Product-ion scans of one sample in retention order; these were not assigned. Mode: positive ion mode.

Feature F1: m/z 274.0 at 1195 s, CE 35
149.0 / 0.188
164.2 / 0.135
183.0 / 0.128
185.2 / 0.244
199.1 / 0.230
201.3 / 0.135
203.3 / 0.051
215.0 / 0.065
217.0 / 0.388
227.9 / 0.256
232.9 / 1.000
250.8 / 0.153
255.2 / 0.707
256.2 / 0.377
259.2 / 0.079
273.8 / 0.114

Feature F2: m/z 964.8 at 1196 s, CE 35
643.1 / 1.000

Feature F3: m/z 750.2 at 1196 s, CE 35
235.8 / 1.000
714.3 / 0.665

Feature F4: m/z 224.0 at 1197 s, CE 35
164.5 / 0.035
178.1 / 0.069
179.0 / 0.028
182.9 / 1.000
192.8 / 0.031
196.0 / 0.044
204.0 / 0.027
207.1 / 0.238

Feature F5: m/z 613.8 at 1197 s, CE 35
328.7 / 1.000
611.9 / 0.992

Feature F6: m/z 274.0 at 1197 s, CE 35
189.6 / 0.189
232.7 / 0.544
250.7 / 1.000

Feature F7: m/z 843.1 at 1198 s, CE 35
363.1 / 0.180
696.0 / 0.515
756.3 / 0.371
779.5 / 0.301
802.7 / 0.287
817.5 / 0.490
824.8 / 1.000

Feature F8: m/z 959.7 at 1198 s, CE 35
700.5 / 0.214
723.7 / 0.807
736.5 / 0.472
811.7 / 1.000

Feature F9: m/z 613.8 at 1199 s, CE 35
247.5 / 1.000
360.0 / 0.529
479.0 / 0.258
492.3 / 0.461
517.2 / 0.168

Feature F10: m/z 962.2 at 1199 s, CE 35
722.0 / 1.000

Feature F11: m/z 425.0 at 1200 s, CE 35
189.0 / 0.486
205.0 / 0.467
312.2 / 0.407
379.2 / 0.854
380.1 / 0.370
406.5 / 1.000

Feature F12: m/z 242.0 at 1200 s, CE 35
197.3 / 0.347
200.9 / 1.000
205.2 / 0.168
206.3 / 0.116
217.9 / 0.149
223.9 / 0.068

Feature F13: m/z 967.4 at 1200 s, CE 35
540.7 / 0.977
700.1 / 0.414
898.5 / 0.847
937.8 / 1.000

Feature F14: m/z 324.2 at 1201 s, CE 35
268.2 / 1.000

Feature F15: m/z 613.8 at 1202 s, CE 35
520.2 / 0.718
539.9 / 0.417
555.4 / 0.525
596.1 / 0.715
609.3 / 1.000

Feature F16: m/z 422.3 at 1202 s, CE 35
286.9 / 0.021
377.3 / 0.070
380.5 / 0.038
381.8 / 0.071
385.6 / 0.035
391.0 / 1.000
392.4 / 0.110

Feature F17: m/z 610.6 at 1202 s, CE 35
221.1 / 0.718
246.2 / 0.331
520.6 / 0.753
553.9 / 1.000
582.4 / 0.554
610.7 / 0.896

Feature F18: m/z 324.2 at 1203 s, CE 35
212.1 / 0.031
268.1 / 1.000

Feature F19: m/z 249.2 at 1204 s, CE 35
100.7 / 0.052
115.0 / 0.325
116.2 / 0.026
117.0 / 0.055
135.0 / 0.021
159.0 / 0.062
172.9 / 1.000
175.0 / 0.100
191.1 / 0.032
203.0 / 0.053
209.0 / 0.037
230.9 / 0.156

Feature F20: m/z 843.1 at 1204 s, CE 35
327.5 / 0.769
651.0 / 1.000
692.1 / 0.344
776.1 / 0.270
806.4 / 0.485
824.7 / 0.846

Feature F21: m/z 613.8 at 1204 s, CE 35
357.1 / 0.233
357.8 / 0.101
554.8 / 0.379
562.4 / 1.000
579.2 / 0.411
589.9 / 0.209

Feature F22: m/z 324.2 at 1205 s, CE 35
212.1 / 0.029
268.2 / 1.000

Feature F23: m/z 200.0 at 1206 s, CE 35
158.8 / 1.000
182.9 / 0.023

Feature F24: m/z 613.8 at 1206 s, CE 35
167.7 / 1.000
365.3 / 0.561

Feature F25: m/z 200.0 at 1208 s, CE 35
154.1 / 0.025
158.9 / 1.000
181.9 / 0.033

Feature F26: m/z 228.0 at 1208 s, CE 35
186.9 / 1.000
210.0 / 0.051

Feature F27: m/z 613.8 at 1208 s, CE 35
352.3 / 0.844
358.2 / 1.000
515.4 / 0.868
567.4 / 0.523
568.6 / 0.731
585.5 / 0.893
586.9 / 0.666
595.6 / 0.554
598.3 / 0.286

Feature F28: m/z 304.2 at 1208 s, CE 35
214.0 / 0.107
219.0 / 0.260
246.2 / 0.086
258.8 / 0.150
262.8 / 1.000
263.9 / 0.874
280.9 / 0.273
286.1 / 0.679
286.7 / 0.506
287.4 / 0.367

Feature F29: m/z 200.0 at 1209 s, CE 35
114.2 / 0.025
159.0 / 1.000
182.2 / 0.053

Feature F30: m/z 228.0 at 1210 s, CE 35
182.2 / 0.023
186.9 / 1.000
210.0 / 0.021
211.2 / 0.026

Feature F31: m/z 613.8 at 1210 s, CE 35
586.9 / 1.000
595.9 / 0.988

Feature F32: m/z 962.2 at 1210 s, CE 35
520.9 / 0.462
649.0 / 0.437
716.3 / 0.175
718.8 / 0.417
788.7 / 0.323
799.7 / 0.521
853.8 / 0.891
918.8 / 1.000

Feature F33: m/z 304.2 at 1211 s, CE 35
199.2 / 0.213
219.9 / 0.039
258.9 / 0.270
260.8 / 0.150
262.9 / 1.000
263.9 / 0.279
268.5 / 0.123
274.4 / 0.098
277.0 / 0.029
280.8 / 0.198
282.6 / 0.077
283.2 / 0.114
283.8 / 0.193
286.9 / 0.778
287.5 / 0.031
295.1 / 0.042

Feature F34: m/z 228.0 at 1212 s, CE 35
98.0 / 0.024
186.9 / 1.000
209.3 / 0.026

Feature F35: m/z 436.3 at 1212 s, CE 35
260.8 / 0.049
279.0 / 0.041
378.6 / 0.024
389.7 / 0.027
390.4 / 0.048
391.1 / 1.000
394.9 / 0.041
400.6 / 0.022
413.6 / 0.021
415.3 / 0.021

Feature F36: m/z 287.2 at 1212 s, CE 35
107.0 / 0.068
115.5 / 0.046
148.9 / 0.123
160.8 / 0.057
163.0 / 0.063
175.0 / 0.120
189.1 / 0.110
199.1 / 0.386
203.1 / 0.134
223.0 / 0.324
224.9 / 0.181
227.1 / 0.274
228.1 / 0.079
231.0 / 0.068
240.5 / 0.238
241.2 / 0.298
244.2 / 0.152
245.0 / 0.444
245.8 / 0.989
247.1 / 0.073
258.4 / 0.318
259.3 / 0.108
269.1 / 1.000
271.2 / 0.063
273.3 / 0.432
278.0 / 0.685

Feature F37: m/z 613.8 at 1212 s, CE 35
222.6 / 1.000
234.5 / 0.352
508.1 / 0.771

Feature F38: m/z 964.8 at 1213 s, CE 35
496.3 / 1.000
624.1 / 0.267
665.0 / 0.679
743.7 / 0.741
884.8 / 0.938

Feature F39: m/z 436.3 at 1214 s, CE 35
149.2 / 0.035
233.1 / 0.051
278.7 / 0.037
390.5 / 0.071
391.1 / 1.000
395.3 / 0.072

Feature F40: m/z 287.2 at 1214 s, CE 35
199.2 / 0.274
222.8 / 0.419
235.1 / 0.273
244.8 / 1.000

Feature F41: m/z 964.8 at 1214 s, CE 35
438.5 / 1.000
518.7 / 0.670
876.4 / 0.558

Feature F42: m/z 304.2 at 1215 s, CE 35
129.0 / 0.084
164.3 / 0.111
182.8 / 0.052
248.0 / 0.139
258.4 / 0.183
259.1 / 0.073
262.8 / 0.634
263.9 / 0.130
276.2 / 0.393
281.6 / 0.040
283.3 / 0.093
286.3 / 0.771
287.1 / 1.000
294.9 / 0.304

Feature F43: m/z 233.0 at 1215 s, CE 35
176.9 / 0.021
191.8 / 1.000
195.0 / 0.029
209.8 / 0.117
215.2 / 0.024
217.9 / 0.090

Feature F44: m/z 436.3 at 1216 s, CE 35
260.4 / 0.028
279.1 / 0.024
389.9 / 0.042
391.0 / 1.000
391.7 / 0.021
395.0 / 0.166
400.9 / 0.067
405.6 / 0.026
412.7 / 0.069

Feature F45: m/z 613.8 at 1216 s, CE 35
517.0 / 0.348
522.6 / 1.000
536.9 / 0.587
554.7 / 0.397
583.6 / 0.287
590.3 / 0.622
613.4 / 0.468

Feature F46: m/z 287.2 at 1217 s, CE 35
122.7 / 0.041
125.2 / 0.107
149.1 / 0.108
163.0 / 0.203
169.3 / 0.245
184.1 / 0.036
188.9 / 0.089
190.2 / 0.093
198.9 / 0.501
211.4 / 0.174
213.5 / 0.127
224.9 / 1.000
225.7 / 0.186
231.2 / 0.056
241.1 / 0.210
243.0 / 0.151
245.3 / 0.382
246.2 / 0.440
246.8 / 0.095
248.6 / 0.091
266.4 / 0.146
269.1 / 0.883
270.6 / 0.101
271.3 / 0.038

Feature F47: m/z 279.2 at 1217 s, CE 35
167.0 / 0.303
193.2 / 0.088
204.8 / 1.000

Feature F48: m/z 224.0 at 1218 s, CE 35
159.7 / 0.022
178.3 / 0.029
182.9 / 1.000
188.2 / 0.022
200.6 / 0.077
202.7 / 0.030
204.2 / 0.048
206.1 / 0.095
207.1 / 0.320
208.0 / 0.069

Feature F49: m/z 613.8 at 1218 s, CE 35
523.5 / 0.083
531.5 / 1.000
573.1 / 0.251
594.9 / 0.198
597.5 / 0.348

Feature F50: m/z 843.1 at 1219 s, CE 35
311.5 / 0.134
362.4 / 1.000
503.5 / 0.052
647.5 / 0.109
754.6 / 0.337
755.5 / 0.273
778.8 / 0.093
806.5 / 0.150
835.5 / 0.379

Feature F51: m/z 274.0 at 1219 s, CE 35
106.7 / 0.095
175.4 / 0.140
176.9 / 0.421
217.0 / 0.226
230.6 / 0.283
232.8 / 0.516
244.9 / 0.236
248.7 / 0.412
255.4 / 0.695
261.5 / 0.212
265.1 / 1.000

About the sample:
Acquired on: LTQ-FT (Thermo Fisher Scientific)
Sample: a blank or control run
Dataset: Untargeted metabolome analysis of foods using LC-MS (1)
